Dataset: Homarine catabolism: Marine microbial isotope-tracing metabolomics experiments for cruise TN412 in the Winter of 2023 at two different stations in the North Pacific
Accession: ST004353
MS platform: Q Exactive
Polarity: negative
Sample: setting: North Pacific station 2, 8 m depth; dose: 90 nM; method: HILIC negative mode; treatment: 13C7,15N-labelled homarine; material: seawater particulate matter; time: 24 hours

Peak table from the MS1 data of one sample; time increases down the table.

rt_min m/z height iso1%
23.35 134.981 2.0e5 -
23.35 198.956 4.9e4 -
23.38 96.969 1.3e5 -
23.38 68.024 5.8e4 -
23.39 61.017 2.2e5 -
23.41 94.963 8.3e4 -
23.41 214.933 5.8e4 -
23.42 73.016 4.7e5 -
23.42 121.040 4.7e5 -
23.42 162.959 1.0e5 -
23.42 228.932 6.3e4 -
23.44 116.927 3.3e5 -
23.44 205.159 5.5e4 -
23.47 122.967 1.3e5 -
23.49 74.024 4.9e5 -
23.50 81.045 5.1e5 -
23.50 140.046 2.7e5 -
23.50 117.928 5.3e4 -
23.52 110.043 1.7e5 -
23.52 174.041 5.7e4 -
23.60 94.992 2.3e5 -
23.61 112.985 4.8e4 -
23.63 151.025 5.5e4 -
23.64 99.019 5.6e5 -
23.64 94.040 8.3e4 -
23.64 117.029 4.9e4 -
23.66 127.050 2.4e5 -
23.66 192.077 7.8e4 -
23.66 194.068 6.0e4 -
23.66 204.052 5.1e4 -
23.67 122.967 5.9e4 -
23.69 82.016 4.7e4 -
23.71 119.024 5.2e5 -
23.71 121.051 4.7e5 -
23.71 116.024 2.8e5 -
23.71 110.043 2.4e5 -
23.71 117.020 1.7e5 -
23.71 93.028 7.1e4 -
23.71 125.071 6.3e4 -
23.71 68.024 5.1e4 -
23.71 146.046 5.0e4 -
23.71 70.029 4.8e4 -
23.72 172.051 8.1e4 -
23.72 222.930 5.8e4 -
23.74 151.062 1.5e5 -
23.74 147.030 1.4e5 -
23.74 176.057 8.3e4 -
23.74 142.040 8.3e4 -
23.74 96.027 7.3e4 -
23.74 64.005 7.0e4 -
23.74 80.013 6.5e4 -
23.74 179.046 5.6e4 -
23.74 226.073 4.8e4 -
23.75 90.009 5.5e5 -
23.75 218.068 8.5e4 -
23.75 244.084 7.1e4 -
23.75 61.027 6.1e4 -
23.75 215.057 5.5e4 -
23.77 169.061 5.6e4 -
23.77 158.072 5.0e4 -
23.78 126.038 5.3e4 -
23.80 61.017 2.8e5 -
23.80 85.028 1.1e5 -
23.83 148.014 5.8e4 -
23.83 108.008 5.5e4 -
23.83 84.021 5.4e4 -
23.83 138.913 5.0e4 -
23.84 61.017 3.1e5 -
23.84 144.019 6.3e4 -
23.84 185.046 6.1e4 -
23.84 147.019 4.8e4 -
23.88 117.045 7.6e4 -
23.88 100.998 6.2e4 -
23.88 139.062 5.4e4 -
23.88 129.055 4.7e4 -
23.89 61.003 1.4e5 -
23.91 206.057 5.5e4 -
23.91 208.950 4.7e4 -
23.91 136.039 4.7e4 -
23.92 80.964 4.3e5 -
23.92 115.014 1.8e5 -
23.92 214.080 1.0e5 -
23.92 119.035 8.6e4 -
23.92 219.088 7.5e4 -
23.92 165.066 5.0e4 -
23.94 124.051 5.4e5 -
23.94 214.081 9.5e4 -
23.94 142.061 8.1e4 -
23.94 221.068 8.0e4 -
23.94 174.078 5.2e4 -
23.96 151.050 2.6e5 -
23.96 121.029 1.1e5 -
23.96 92.013 9.8e4 -
23.97 123.055 4.1e5 -
23.97 111.055 3.8e5 -
23.97 193.073 1.7e5 -
23.97 143.045 1.4e5 -
23.97 115.050 1.2e5 -
23.97 112.051 1.2e5 -
23.97 196.072 6.9e4 -
23.97 149.962 6.9e4 -
23.97 159.040 6.4e4 -
23.97 80.013 6.2e4 -
23.97 246.100 5.2e4 -
23.97 61.027 4.9e4 -
23.99 94.029 3.9e5 -
23.99 194.057 1.1e5 -
23.99 164.057 6.4e4 -
23.99 70.029 5.6e4 -
23.99 117.029 5.0e4 -
23.99 152.082 4.7e4 -
24.00 101.060 1.5e5 -
24.00 153.066 7.5e4 -
24.02 84.019 3.4e5 -
24.02 160.051 3.0e5 -
24.02 117.019 1.5e5 -
24.02 136.014 1.2e5 -
24.02 180.077 8.3e4 -
24.02 61.988 8.1e4 -
24.02 184.072 7.1e4 -
24.02 165.049 6.4e4 -
24.02 103.029 5.8e4 -
24.02 193.036 5.0e4 -
24.03 124.051 5.2e5 -
24.03 123.019 4.8e5 -
24.03 72.992 4.6e5 -
24.03 85.003 3.9e5 -
24.03 84.008 3.8e5 -
24.03 146.035 3.1e5 -
24.03 94.004 2.9e5 -
24.03 141.030 2.8e5 -
24.03 178.062 2.6e5 -
24.03 126.030 2.5e5 -
24.03 112.039 2.4e5 -
24.03 155.045 2.3e5 -
24.03 173.046 2.2e5 -
24.03 137.046 1.9e5 -
24.03 126.019 1.8e5 -
24.03 153.030 1.8e5 -
24.03 182.057 1.8e5 -
24.03 205.073 1.6e5 -
24.03 127.014 1.5e5 -
24.03 167.045 1.4e5 -
24.03 94.040 1.2e5 -
24.03 188.057 1.1e5 -
24.03 123.038 1.1e5 -
24.03 122.024 1.0e5 -
24.03 189.041 8.7e4 -
24.03 207.088 8.1e4 -
24.03 90.018 7.7e4 -
24.03 199.062 7.3e4 -
24.03 153.041 7.0e4 -
24.03 220.084 6.4e4 -
24.03 138.038 6.0e4 -
24.03 188.046 5.9e4 -
24.03 112.027 5.1e4 -
24.03 208.073 5.1e4 -
24.05 190.062 1.2e5 -
24.05 170.056 1.1e5 -
24.05 207.052 7.5e4 -
24.05 94.963 7.1e4 -
24.05 223.083 6.0e4 -
24.05 103.003 5.4e4 -
24.05 235.084 5.1e4 -
24.05 126.066 4.8e4 -
24.06 115.075 2.3e5 -
24.06 177.041 1.5e5 -
24.06 123.030 1.1e5 -
24.06 149.054 1.1e5 -
24.06 166.025 6.5e4 -
24.06 122.071 6.2e4 -
24.06 197.068 5.2e4 -
24.06 64.005 5.0e4 -
24.06 80.024 4.8e4 -
24.06 253.903 4.7e4 -
24.06 165.066 4.6e4 -
24.08 76.990 5.0e5 -
24.08 93.045 8.7e4 -
24.08 130.014 7.7e4 -
24.08 122.043 6.4e4 -
24.08 272.925 5.7e4 -
24.08 61.036 5.2e4 -
24.13 61.988 9.9e4 -
24.13 230.068 6.0e4 -
24.13 151.014 5.6e4 -
24.14 124.051 4.9e5 -
24.14 80.964 4.4e5 -
24.14 112.003 1.8e5 -
24.14 124.014 1.3e5 -
24.14 158.035 1.1e5 -
24.14 93.020 9.9e4 -
24.14 112.014 9.9e4 -
24.14 209.068 8.6e4 -
24.14 106.016 7.9e4 -
24.14 171.040 6.8e4 -
24.14 68.024 5.8e4 -
24.14 114.030 5.3e4 -
24.14 61.004 5.0e4 -
24.14 155.035 4.6e4 -
24.16 96.044 7.7e4 -
24.16 280.906 7.3e4 -
24.16 163.051 7.1e4 -
24.16 203.093 6.7e4 -
24.17 214.933 5.9e4 -
24.20 210.059 1.6e5 -
24.20 82.016 5.1e4 -
24.20 138.913 5.0e4 -
24.22 214.080 9.6e4 -
24.22 145.040 6.5e4 -
24.22 198.052 4.8e4 -
24.23 238.949 8.1e4 -
24.23 61.010 4.8e4 -
24.25 256.911 5.0e4 -
24.28 84.044 6.5e4 -
24.28 140.034 6.2e4 -
24.30 96.032 7.5e4 -
24.30 109.023 5.1e4 -
24.31 151.025 5.4e4 -
24.31 178.025 4.9e4 -
24.34 100.003 3.1e5 -
24.34 117.020 1.3e5 -
24.34 112.998 1.0e5 -
24.34 106.016 6.1e4 -
24.34 80.024 6.0e4 -
24.34 64.005 5.3e4 -
24.34 157.025 5.2e4 -
24.34 70.029 5.0e4 -
24.36 87.019 1.7e5 -
24.36 168.077 8.1e4 -
24.36 138.019 8.0e4 -
24.36 195.052 7.2e4 -
24.36 83.993 6.7e4 -
24.36 144.029 6.6e4 -
24.36 183.041 5.2e4 -
24.36 84.021 4.8e4 -
24.36 106.048 4.6e4 -
24.36 112.022 4.6e4 -
24.39 342.879 4.8e4 -
24.42 113.035 5.0e5 -
24.42 114.985 8.8e4 -
24.44 117.020 8.5e4 -
24.44 80.000 6.8e4 -
24.44 61.036 5.8e4 -
24.47 353.876 7.5e4 -
24.49 247.912 6.9e4 -
24.49 78.991 4.6e4 -
24.52 259.920 6.0e4 -
24.52 119.060 4.8e4 -
24.53 222.915 4.6e5 -
24.53 88.039 6.8e4 -
24.55 262.908 3.7e5 -
24.55 61.988 6.7e4 -
24.55 590.803 5.1e4 -
24.56 123.019 4.6e5 -
24.56 129.091 9.7e4 -
24.56 451.853 8.2e4 -
24.58 248.927 1.5e5 -
24.58 109.003 1.2e5 -
24.58 284.407 1.0e5 -
24.58 284.906 7.4e4 -
24.59 352.894 4.7e5 -
24.59 328.879 3.5e5 -
24.59 286.923 3.2e5 -
24.59 238.913 1.0e5 -
24.59 251.919 8.2e4 -
24.59 99.007 5.3e4 -
24.61 312.902 5.0e5 18
24.61 378.874 2.6e5 -
24.61 258.909 2.1e5 -
24.61 247.931 1.5e5 -
24.61 500.816 1.3e5 -
24.61 196.935 1.1e5 -
24.61 83.032 8.9e4 -
24.62 418.866 4.7e5 -
24.62 283.906 3.9e5 -
24.62 394.851 2.5e5 -
24.62 168.961 9.9e4 -
24.64 524.831 2.3e5 -
24.64 61.017 1.8e5 -
24.64 137.054 1.1e5 -
24.64 251.422 8.4e4 -
24.64 61.005 6.7e4 -
24.65 364.874 4.5e5 -
24.65 304.404 2.7e5 -
24.65 101.023 1.7e5 -
24.65 107.037 1.0e5 -
24.67 291.895 5.0e5 -
24.67 434.844 1.8e5 -
24.67 609.789 1.7e5 -
24.67 128.034 1.5e5 -
24.67 458.859 1.3e5 -
24.67 139.014 1.3e5 -
24.67 102.989 1.3e5 -
24.67 108.044 1.1e5 -
24.67 353.896 1.0e5 -
24.68 417.856 4.4e5 -
24.68 61.001 3.0e5 -
24.68 410.368 3.0e5 -
24.68 337.390 3.0e5 -
24.68 89.023 1.1e5 -
24.70 516.832 2.0e5 -
24.70 69.016 1.9e5 -
24.70 226.054 1.5e5 -
24.70 165.041 1.4e5 -
24.72 344.878 5.5e5 -
24.72 727.761 2.3e5 -
24.72 443.354 2.1e5 44
24.72 61.998 1.2e5 -
24.72 92.049 1.0e5 -
24.73 292.912 1.7e5 -
24.73 157.123 1.3e5 -
24.73 115.039 1.2e5 -
24.75 190.943 2.6e5 -
24.75 463.850 2.1e5 -
24.75 390.870 2.1e5 -
24.75 602.803 1.5e5 -
24.76 674.778 2.9e5 -
24.76 115.075 2.8e5 -
24.76 61.115 2.1e5 -
24.76 576.803 2.0e5 -
24.76 180.041 1.5e5 -
24.76 134.071 1.3e5 -
24.76 132.019 1.3e5 -
24.78 621.794 3.7e5 -
24.78 410.867 2.2e5 -
24.78 473.860 1.7e5 -
24.78 369.386 1.4e5 -
24.78 144.056 1.4e5 -
24.79 450.842 4.2e5 -
24.79 176.046 2.6e5 -
24.79 767.750 2.6e5 -
24.79 676.112 2.5e5 -
24.79 143.045 2.1e5 -
24.79 739.430 1.9e5 -
24.79 117.020 1.5e5 -
24.81 760.090 3.0e5 -
24.81 516.333 2.8e5 -
24.81 168.041 1.8e5 -
24.82 800.771 1.9e5 -
24.82 162.850 1.7e5 -
24.82 121.028 1.6e5 -
24.82 91.021 1.4e5 -
24.84 697.107 3.6e5 -
24.85 738.112 3.4e5 -
24.85 845.726 2.4e5 -
24.85 833.743 2.4e5 -
24.85 79.029 2.1e5 -
24.85 158.007 2.0e5 -
24.85 609.788 2.0e5 -
24.85 136.014 2.0e5 -
24.85 104.024 2.0e5 -
24.85 143.107 1.7e5 -
24.85 124.000 1.3e5 -
24.87 61.017 5.0e5 -
24.87 527.330 3.6e5 -
24.87 569.814 2.0e5 -
24.87 112.003 1.9e5 -
24.88 420.864 4.3e5 -
24.88 717.446 3.6e5 -
24.88 116.024 2.9e5 -
24.88 93.033 2.7e5 -
24.88 468.856 2.6e5 -
24.88 101.060 1.9e5 -
24.90 149.035 3.0e5 -
24.90 767.749 2.5e5 106
24.90 171.067 1.9e5 -
24.90 662.770 1.6e5 -
24.90 61.988 1.3e5 -
24.91 431.868 4.0e5 -
24.91 817.398 3.3e5 -
24.91 864.718 3.2e5 -
24.93 277.925 3.5e5 -
24.93 897.705 2.6e5 -
24.93 153.030 2.5e5 -
24.93 576.803 2.1e5 -
24.93 124.971 1.7e5 -
